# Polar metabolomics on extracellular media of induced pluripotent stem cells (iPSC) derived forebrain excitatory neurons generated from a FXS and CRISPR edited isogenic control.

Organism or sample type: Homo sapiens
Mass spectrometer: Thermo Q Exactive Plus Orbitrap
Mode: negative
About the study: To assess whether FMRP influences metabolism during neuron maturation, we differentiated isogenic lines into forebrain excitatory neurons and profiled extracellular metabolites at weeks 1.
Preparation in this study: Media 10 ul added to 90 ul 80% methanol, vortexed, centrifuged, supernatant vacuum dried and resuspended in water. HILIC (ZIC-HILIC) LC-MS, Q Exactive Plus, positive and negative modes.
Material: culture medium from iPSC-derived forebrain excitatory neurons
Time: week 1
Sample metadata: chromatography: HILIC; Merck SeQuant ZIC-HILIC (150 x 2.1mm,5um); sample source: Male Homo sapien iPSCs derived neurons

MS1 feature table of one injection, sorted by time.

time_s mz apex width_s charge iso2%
531 243.100 8.5e4 39 - -
531 247.025 8.4e4 12 - -
531 178.061 8.1e4 62 - -
531 172.051 7.4e4 19 - -
531 188.093 6.9e4 9 - -
531 215.093 6.2e4 42 - -
531 177.041 5.9e4 64 - -
531 212.057 5.8e4 10 - -
531 108.032 5.7e4 10 - -
531 158.054 5.0e4 30 - -
531 230.068 4.9e4 39 1 -
531 115.029 4.8e4 13 - -
531 153.030 4.8e4 32 - -
531 207.088 4.7e4 6 - -
531 218.104 4.7e4 6 - -
531 102.018 4.7e4 26 - -
531 147.055 4.6e4 25 - -
531 222.078 4.2e4 17 - -
531 187.081 4.1e4 6 - -
531 336.090 4.1e4 10 1 -
531 163.039 4.0e4 29 - -
531 315.123 3.9e4 16 - -
531 238.085 3.7e4 10 - -
531 285.987 3.6e4 15 - -
531 181.051 3.3e4 10 - -
531 205.092 3.3e4 6 - -
531 155.045 3.3e4 10 - -
531 208.062 3.2e4 6 - -
531 271.095 3.1e4 12 - -
531 216.067 3.1e4 7 - -
531 278.087 3.0e4 7 - -
531 263.105 3.0e4 6 - -
531 264.998 2.9e4 13 - -
531 317.020 4.4e4 13 - -
531 275.024 3.9e4 13 - -
532 144.027 1.6e5 17 - -
532 269.007 6.4e4 13 - -
532 253.029 5.6e4 16 1 -
533 245.075 7.3e4 24 - -
534 239.040 2.1e5 22 - -
